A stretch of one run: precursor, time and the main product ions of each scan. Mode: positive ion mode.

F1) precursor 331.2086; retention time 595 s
109.062 15
111.077 16
119.085 22
135.086 27
149.064 20
181.092 16
221.142 22
231.114 18
246.094 15
248.172 17
263.172 26
288.188 18
329.189 16
331.211 100

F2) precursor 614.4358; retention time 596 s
138.091 14
206.900 15
226.954 16
329.170 18
421.237 14
449.236 17
481.269 33
482.264 25
483.274 25
502.323 27
612.414 21
612.500 23
612.919 15
614.440 100

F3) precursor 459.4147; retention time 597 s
134.983 35
137.055 12
191.005 28
289.144 14
365.311 14
367.324 41
368.320 18
374.186 11
401.300 12
403.359 12
404.059 11
457.278 13
457.323 22
459.419 100

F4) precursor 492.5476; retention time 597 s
109.100 14
237.159 13
289.103 13
306.005 13
357.149 15
431.387 18
457.406 13
478.502 13
489.287 15
489.412 20
490.392 17
490.430 14
490.527 24
492.551 100

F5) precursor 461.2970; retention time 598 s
134.983 41
235.133 25
293.131 30
306.990 20
365.299 29
367.317 32
368.320 33
371.235 18
443.341 29
459.248 40
459.298 19
459.338 24
459.416 78
461.298 100

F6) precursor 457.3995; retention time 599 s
134.984 41
137.096 28
137.136 25
169.024 23
182.091 23
244.868 23
315.166 29
347.227 30
355.231 23
365.303 56
367.314 45
401.277 24
454.532 29
457.402 100

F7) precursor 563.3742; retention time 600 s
155.072 26
158.964 52
191.027 21
226.954 85
280.066 27
333.167 23
461.357 29
494.294 23
495.274 28
560.472 30
561.359 75
561.397 31
561.448 38
563.378 100

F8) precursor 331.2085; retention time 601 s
107.092 14
107.974 17
144.091 14
163.151 17
165.132 16
189.112 15
203.061 13
218.869 15
263.130 12
275.166 15
276.166 13
315.156 14
329.201 31
331.210 100

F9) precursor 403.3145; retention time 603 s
123.044 51
123.081 51
129.999 45
139.077 44
245.123 57
259.164 50
267.012 51
315.223 54
347.194 55
359.189 47
389.305 45
401.207 53
401.273 59
403.316 100

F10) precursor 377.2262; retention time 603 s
115.075 26
125.104 27
160.119 29
173.027 26
193.082 26
201.075 39
219.137 37
224.132 31
264.772 33
274.155 31
320.197 27
360.375 29
375.178 48
375.243 100

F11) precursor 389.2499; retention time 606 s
91.053 9
123.046 12
129.059 9
143.084 9
165.050 9
171.843 10
172.034 11
180.147 10
283.185 9
317.183 11
329.164 11
373.204 10
387.188 14
389.252 100

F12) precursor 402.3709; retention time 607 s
100.076 12
106.060 13
116.097 13
132.079 20
144.829 13
150.092 100
151.093 25
273.145 14
287.140 12
289.178 13
347.175 13
385.233 13
387.209 13
402.369 43

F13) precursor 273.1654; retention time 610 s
93.071 33
112.073 36
120.079 38
129.077 38
151.149 17
164.113 37
176.146 11
177.151 28
185.112 31
186.134 46
198.122 39
202.163 35
236.111 26
273.163 100

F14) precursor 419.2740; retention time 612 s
95.090 13
123.079 10
149.129 11
158.965 12
205.048 10
353.200 11
359.257 12
360.249 11
361.265 10
400.277 11
417.252 17
417.285 34
417.361 16
419.273 100

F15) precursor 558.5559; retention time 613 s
62.929 44
141.125 36
216.925 100
226.080 38
226.955 53
251.127 57
319.150 44
335.194 41
499.449 72
541.406 62
555.363 47
555.481 72
556.358 46
558.556 73

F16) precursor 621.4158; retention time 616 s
111.119 31
179.112 30
216.923 77
226.952 32
238.100 23
282.207 24
407.259 31
482.273 34
483.277 66
484.283 32
524.338 23
619.414 42
619.480 45
621.412 100

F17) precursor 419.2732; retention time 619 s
124.122 22
153.091 22
171.068 28
221.116 28
238.114 25
275.167 22
332.269 25
359.190 25
359.296 21
373.240 22
417.235 76
417.292 32
417.297 57
419.273 100

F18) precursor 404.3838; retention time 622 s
139.115 53
177.091 62
179.067 58
181.086 100
235.104 51
237.101 74
237.144 52
253.115 57
291.156 51
317.248 58
319.229 48
333.197 51
345.208 50
363.184 53

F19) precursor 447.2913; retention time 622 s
128.125 13
174.942 14
188.985 15
235.092 13
251.131 12
269.130 12
273.171 12
294.132 12
309.178 11
381.246 11
445.278 28
445.330 32
445.364 33
447.296 100

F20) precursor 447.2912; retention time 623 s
196.103 11
225.073 11
235.093 11
263.133 9
347.314 10
385.236 9
389.224 13
399.239 16
401.264 12
431.896 11
445.251 14
445.321 20
445.361 13
447.294 100

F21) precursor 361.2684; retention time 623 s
104.969 79
111.044 46
122.985 43
123.084 39
158.963 100
164.925 41
179.110 42
251.163 41
271.900 47
303.128 56
305.136 43
315.192 45
317.206 45
343.157 45

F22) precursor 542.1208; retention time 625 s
215.132 13
226.953 9
282.319 9
360.256 7
365.309 8
521.579 12
530.524 8
538.594 24
539.321 13
539.406 9
539.596 100
540.358 10
540.605 30
542.127 17

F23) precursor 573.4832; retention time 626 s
123.041 14
226.951 11
236.140 12
282.303 11
363.289 11
474.426 10
513.452 11
518.416 12
535.234 22
536.247 14
557.482 10
570.747 10
571.503 100
573.481 34

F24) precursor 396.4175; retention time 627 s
50.936 29
110.120 24
172.170 26
173.178 30
202.083 27
235.103 25
255.129 26
262.209 24
277.138 25
285.287 28
307.136 28
319.110 29
394.344 100
396.417 53

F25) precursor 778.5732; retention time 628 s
137.054 12
226.949 20
430.909 14
435.229 16
441.200 11
478.996 10
494.566 100
494.651 12
495.574 24
496.570 14
775.533 17
776.531 23
776.618 12
778.567 28

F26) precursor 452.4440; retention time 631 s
107.971 90
137.131 69
161.135 76
165.094 89
193.086 71
216.918 79
226.953 79
263.193 68
273.054 69
319.220 81
363.174 79
377.201 68
449.255 100
450.293 71

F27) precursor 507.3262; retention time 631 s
125.139 11
151.143 12
205.088 13
242.287 22
268.300 14
303.126 14
417.322 14
503.722 12
504.355 13
504.395 15
504.516 24
505.333 100
505.508 20
507.330 72

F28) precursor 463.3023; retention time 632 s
105.049 18
203.184 16
243.286 17
335.192 19
367.317 21
393.223 15
436.205 17
443.405 23
460.394 16
460.418 35
461.281 48
461.312 34
461.367 33
463.298 100

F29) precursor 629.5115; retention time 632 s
209.058 39
219.137 52
226.951 59
275.122 54
319.190 37
347.265 38
457.398 37
525.829 46
531.478 59
539.518 38
563.412 37
571.488 49
626.531 55
627.525 100

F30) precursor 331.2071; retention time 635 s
91.055 18
112.084 19
113.060 17
163.072 18
165.181 20
177.123 16
195.062 16
199.099 21
242.278 18
259.139 19
273.168 16
276.150 16
291.961 16
331.207 100

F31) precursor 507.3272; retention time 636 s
215.127 23
221.158 14
234.123 13
279.159 13
291.166 13
363.140 18
366.428 15
490.353 14
504.409 18
504.512 43
505.338 100
505.399 19
505.446 14
507.331 64

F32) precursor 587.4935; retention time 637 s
100.083 32
223.098 32
303.164 34
313.189 35
375.318 47
451.259 42
500.494 35
527.437 36
584.444 39
584.892 47
585.280 45
585.478 52
585.522 100
585.887 33

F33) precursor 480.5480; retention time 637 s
125.134 5
156.961 7
185.031 4
254.288 15
307.189 4
308.198 4
353.195 4
436.479 5
449.240 17
450.234 8
451.255 12
478.387 5
478.519 4
480.550 100

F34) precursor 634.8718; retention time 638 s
138.135 10
158.964 22
181.920 11
223.091 9
226.952 100
264.126 8
291.203 10
330.243 9
362.929 10
389.210 8
526.828 9
531.472 9
631.480 11
632.531 13

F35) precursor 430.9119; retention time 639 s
90.975 99
109.102 60
121.069 47
135.086 45
158.965 63
209.081 49
226.949 56
236.130 47
245.164 44
321.145 50
387.289 47
429.305 100
429.316 63
429.332 67

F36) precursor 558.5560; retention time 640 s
117.091 8
133.113 9
158.963 9
216.919 10
226.954 19
265.175 9
337.166 12
431.119 8
501.447 12
555.334 9
555.439 9
556.362 8
556.487 10
558.557 100

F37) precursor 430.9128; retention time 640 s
90.992 23
158.965 100
188.992 26
196.136 20
226.119 20
226.955 37
275.102 18
291.163 21
295.157 18
305.215 21
374.267 18
375.262 18
429.213 24
429.261 25

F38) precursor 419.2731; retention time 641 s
133.010 13
166.095 13
221.113 12
293.141 15
303.192 14
313.752 13
354.239 13
371.238 12
403.305 18
416.406 12
417.252 18
417.295 16
417.337 20
419.276 100

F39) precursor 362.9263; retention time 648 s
119.080 11
123.044 14
139.103 14
148.079 12
158.964 36
193.089 27
194.098 13
226.952 40
305.260 14
314.262 14
317.171 12
319.225 16
361.202 25
361.267 100

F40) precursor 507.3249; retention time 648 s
347.264 9
364.117 8
396.416 9
417.413 8
504.293 15
504.365 9
504.415 16
504.506 17
504.837 13
505.336 100
505.418 12
505.515 20
505.816 8
507.328 44

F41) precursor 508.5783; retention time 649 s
191.142 8
259.189 11
261.157 9
270.310 9
305.058 8
341.212 9
351.164 9
378.266 9
505.339 37
506.329 24
506.519 9
506.565 17
506.896 9
508.581 100

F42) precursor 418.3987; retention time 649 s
103.057 86
130.163 85
150.096 86
171.064 90
245.179 80
305.118 75
317.166 90
323.166 86
329.190 88
359.217 93
360.261 76
361.282 100
373.220 78
416.412 76

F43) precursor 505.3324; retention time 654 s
181.133 12
289.222 15
291.152 15
443.281 14
445.268 17
502.393 17
502.399 15
502.477 15
502.530 13
503.327 23
503.375 18
503.413 30
503.473 12
505.339 100

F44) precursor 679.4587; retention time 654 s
115.078 15
117.093 17
139.114 18
149.133 16
180.068 15
226.956 48
309.163 17
325.077 20
395.213 15
574.483 15
677.424 23
677.441 20
677.536 17
679.465 100

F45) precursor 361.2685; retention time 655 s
104.966 31
119.009 28
158.963 100
165.058 29
226.954 51
228.129 27
235.089 29
242.033 26
265.104 27
277.176 33
303.199 27
322.799 28
359.225 28
359.256 57

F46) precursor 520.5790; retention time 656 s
191.074 10
233.115 10
254.281 14
337.162 11
351.173 13
377.319 11
450.244 15
451.246 15
481.260 14
517.425 11
517.471 14
518.286 19
518.570 11
520.581 100

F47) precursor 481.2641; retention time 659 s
126.094 23
128.086 21
139.115 21
343.233 20
416.109 23
419.269 25
449.247 100
450.250 26
451.258 50
454.749 21
465.516 38
478.314 20
479.307 31
481.262 66

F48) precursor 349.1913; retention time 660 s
95.090 21
145.101 27
190.793 28
193.046 28
193.081 28
216.924 21
223.093 21
223.114 25
232.062 23
275.078 22
289.141 23
291.135 24
346.230 20
347.203 100

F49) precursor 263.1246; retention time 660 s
95.086 26
105.954 41
135.097 41
137.112 37
161.062 52
190.985 50
191.131 35
191.169 29
209.109 38
219.853 100
229.851 25
233.102 49
248.054 28
261.137 56

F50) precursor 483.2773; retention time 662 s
85.051 10
182.094 9
235.191 9
253.146 8
255.119 14
353.159 8
412.935 9
449.244 11
480.315 9
480.546 56
481.261 100
481.344 12
481.551 38
483.277 61

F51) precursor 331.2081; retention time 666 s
109.073 18
123.080 20
163.113 17
183.171 20
184.075 18
184.120 18
195.118 20
229.119 17
233.116 17
271.153 21
272.238 21
290.115 17
301.144 29
331.213 100

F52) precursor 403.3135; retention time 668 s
161.105 49
190.098 43
226.946 43
234.079 47
275.161 42
292.914 44
301.098 44
315.180 63
331.210 59
345.168 100
347.255 63
401.270 60
401.301 50
403.311 74

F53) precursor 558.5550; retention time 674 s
93.073 16
216.925 21
218.923 20
221.148 16
226.949 18
263.164 18
291.125 14
499.434 23
516.507 19
518.521 15
555.468 21
556.361 14
556.537 18
558.558 100

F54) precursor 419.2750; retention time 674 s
121.063 16
233.113 24
234.216 15
249.182 16
293.127 30
305.142 16
349.129 16
401.286 16
416.423 18
417.226 30
417.252 27
417.298 27
417.422 20
419.272 100

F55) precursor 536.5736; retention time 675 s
123.041 5
195.100 2
254.283 3
255.288 3
263.155 2
264.264 3
282.315 4
284.294 5
286.312 2
293.173 3
493.559 3
495.267 3
533.351 2
536.577 100

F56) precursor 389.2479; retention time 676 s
108.089 6
147.042 6
178.989 10
235.134 6
247.087 7
250.160 6
251.159 6
287.128 7
331.187 6
333.201 6
371.108 7
386.290 6
387.236 16
389.251 100

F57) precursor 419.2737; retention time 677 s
153.051 20
261.145 12
264.135 13
316.301 14
349.229 13
356.336 13
361.196 17
405.271 14
416.425 40
417.256 26
417.287 34
417.381 15
417.431 13
419.275 100

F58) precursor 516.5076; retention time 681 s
109.108 39
121.100 50
147.078 37
158.961 66
219.919 100
226.950 48
233.188 45
449.241 47
457.374 39
458.379 47
513.350 42
514.395 45
514.440 46
514.545 60

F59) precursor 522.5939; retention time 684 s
165.120 7
317.093 7
319.190 7
338.212 7
409.253 7
410.436 12
452.251 9
506.536 6
516.953 6
519.319 9
520.296 9
520.320 6
520.582 75
522.597 100

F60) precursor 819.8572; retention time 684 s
226.952 11
244.844 5
267.172 6
340.967 5
410.438 100
411.438 38
412.446 6
412.864 5
536.582 10
600.549 5
617.231 7
685.433 5
725.183 5
817.627 6

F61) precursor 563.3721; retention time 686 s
151.147 25
158.965 39
226.952 100
282.316 49
391.236 23
504.323 18
520.597 27
560.348 21
560.418 23
560.485 31
561.352 31
561.396 21
561.450 18
563.380 98

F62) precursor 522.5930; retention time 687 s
153.056 5
159.065 6
254.282 12
282.314 7
283.332 6
364.918 6
410.436 14
411.438 6
452.245 6
519.321 9
519.395 10
520.317 7
520.578 84
522.595 100

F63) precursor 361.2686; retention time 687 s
90.923 33
106.091 33
119.082 38
140.065 35
158.965 100
177.085 35
181.088 37
226.951 49
233.114 32
277.102 33
291.124 41
302.172 40
359.217 36
361.270 97

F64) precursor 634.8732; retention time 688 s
158.964 17
226.953 100
227.953 9
270.283 6
294.939 8
311.287 5
335.185 10
362.928 16
365.189 8
401.242 6
590.619 6
631.451 6
632.463 6
632.541 7

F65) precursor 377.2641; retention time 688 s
128.955 46
147.003 46
175.038 44
187.108 53
207.146 49
221.073 48
223.096 70
226.948 54
263.123 60
275.144 47
290.167 62
317.207 81
375.221 70
375.247 100

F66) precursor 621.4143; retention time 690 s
133.089 15
176.151 16
226.953 21
251.115 14
285.302 18
397.236 15
419.121 16
483.296 19
516.927 15
520.574 19
531.326 15
619.409 31
619.474 31
621.414 100

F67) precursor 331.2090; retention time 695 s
109.061 11
109.099 13
119.091 21
121.086 15
123.121 12
124.081 15
153.142 12
224.128 10
245.144 12
263.115 13
271.124 16
273.145 16
275.156 15
331.207 100

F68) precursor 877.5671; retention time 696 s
100.034 13
213.112 12
214.252 21
215.126 100
216.129 14
217.104 66
218.091 15
218.211 22
226.949 12
261.085 13
362.922 18
430.907 16
483.295 15
540.900 12

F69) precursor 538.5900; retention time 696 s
125.105 13
155.099 14
200.956 14
226.949 14
281.165 14
350.815 16
363.265 13
392.190 14
401.248 14
473.172 15
492.551 22
520.580 15
536.575 75
538.588 100

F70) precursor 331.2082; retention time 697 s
120.094 18
121.964 13
122.103 12
135.083 12
157.023 13
199.874 11
212.102 12
215.144 14
220.171 13
257.142 14
265.050 15
268.228 22
329.194 23
331.209 100

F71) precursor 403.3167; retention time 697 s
158.965 58
192.186 51
229.114 52
235.091 83
263.124 50
269.132 66
291.124 66
337.160 72
345.234 67
363.080 53
381.749 53
385.234 79
401.286 81
403.318 100

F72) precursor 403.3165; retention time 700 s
167.111 67
185.132 88
207.061 83
219.852 71
232.105 71
255.159 78
279.192 74
289.112 81
303.133 76
317.216 69
319.233 76
401.199 69
401.277 74
401.290 100

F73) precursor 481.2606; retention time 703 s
123.038 34
149.132 34
151.119 34
156.960 45
179.071 30
195.055 31
226.950 38
227.253 34
235.173 37
422.325 43
449.233 74
451.253 47
479.256 45
481.263 100

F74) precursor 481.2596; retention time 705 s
104.104 35
116.050 32
137.054 33
153.164 31
161.127 31
204.074 32
254.281 46
260.134 37
277.141 33
293.146 33
417.257 41
449.237 61
451.259 72
481.263 100

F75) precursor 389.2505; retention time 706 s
104.959 10
108.077 10
123.038 10
166.083 10
178.057 10
193.093 11
259.254 11
297.164 11
303.174 15
343.209 11
373.251 10
387.202 21
387.237 24
389.252 100

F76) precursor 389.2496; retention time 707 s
109.103 8
111.048 8
119.087 15
123.049 10
185.042 11
193.089 10
222.179 10
247.053 9
249.110 8
253.141 10
257.073 15
343.189 9
387.236 13
389.253 100

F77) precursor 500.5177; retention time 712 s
158.963 32
226.951 29
227.037 6
269.300 6
361.277 7
370.187 7
413.282 6
415.393 10
479.530 8
497.386 8
497.547 36
498.358 8
498.552 11
500.515 100

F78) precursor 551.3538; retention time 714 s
226.247 27
226.955 30
254.284 24
255.289 31
256.267 23
282.314 74
481.264 31
483.279 46
492.547 100
520.587 30
549.305 26
549.356 27
549.367 26
551.355 78

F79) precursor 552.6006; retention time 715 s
226.952 37
254.284 97
256.266 33
268.301 47
282.318 92
283.319 36
401.273 39
464.523 45
482.251 33
483.278 100
491.252 41
492.553 98
493.547 58
550.340 38

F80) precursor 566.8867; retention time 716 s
158.965 25
226.952 100
227.951 8
228.950 10
254.282 8
282.317 26
283.321 9
284.296 21
497.318 9
520.575 11
563.376 10
564.373 17
564.609 14
565.351 14

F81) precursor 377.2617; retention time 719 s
95.089 31
123.088 21
168.983 25
175.044 28
187.149 28
239.033 26
245.130 23
251.115 22
278.178 20
289.149 20
307.193 22
308.234 21
359.264 24
375.244 100

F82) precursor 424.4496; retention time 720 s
97.098 6
117.056 7
149.055 6
166.819 7
172.169 97
173.172 19
193.129 6
200.202 22
205.015 6
228.234 12
229.237 8
252.103 7
256.258 9
424.452 100

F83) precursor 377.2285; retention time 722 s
125.025 20
125.043 21
193.081 18
200.111 17
205.120 17
207.134 17
219.101 20
273.154 20
309.170 17
317.243 18
319.146 22
319.194 30
333.180 32
375.248 100

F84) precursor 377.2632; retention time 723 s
124.093 36
138.133 37
161.058 37
164.082 38
223.095 39
252.128 39
263.164 51
264.141 46
303.115 39
303.142 37
321.217 42
348.869 44
375.232 62
375.238 100

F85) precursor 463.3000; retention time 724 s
134.980 22
164.086 13
237.108 13
298.190 13
313.237 15
367.320 17
373.350 13
389.254 18
393.192 15
401.340 14
443.352 19
461.261 41
461.357 50
463.303 100

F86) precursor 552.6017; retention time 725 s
226.253 28
254.286 36
256.265 36
282.318 84
283.317 100
296.332 29
464.517 31
483.282 38
492.545 63
493.553 74
507.572 36
520.587 36
534.552 32
550.300 42

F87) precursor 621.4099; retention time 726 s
106.967 41
149.094 38
157.107 37
158.966 38
226.951 65
233.107 36
296.153 41
309.133 36
352.919 45
363.291 59
381.223 38
483.279 49
619.400 100
619.566 43

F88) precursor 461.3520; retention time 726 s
115.075 46
179.065 80
191.032 47
226.950 43
251.144 47
291.167 49
299.061 46
337.159 50
385.303 50
403.311 43
459.266 50
459.309 100
459.349 84
459.423 51

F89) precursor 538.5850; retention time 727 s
158.969 15
207.107 15
211.087 16
254.288 17
282.318 19
394.452 15
424.461 32
492.546 19
495.270 16
496.269 17
535.400 19
536.288 24
536.586 32
538.588 100

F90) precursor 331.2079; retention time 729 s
123.118 19
132.985 25
148.078 23
148.129 30
149.102 22
175.037 23
193.089 23
225.109 23
251.173 28
259.156 38
273.171 27
283.168 26
329.193 20
331.212 100

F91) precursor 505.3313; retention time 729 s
203.085 13
257.301 15
263.122 20
333.181 16
333.194 14
371.166 14
375.331 13
417.365 15
503.294 25
503.336 22
503.354 16
503.377 33
503.420 22
505.336 100

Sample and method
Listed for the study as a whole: Acropora, Porites
MS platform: maXis
Transect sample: E
Setting: Flint island
Material: coral or algae tissue disc
Extract: 70% methanol
Method: maXis qTOF positive mode
Data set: Southern Line Islands Coral Interactions metabolome
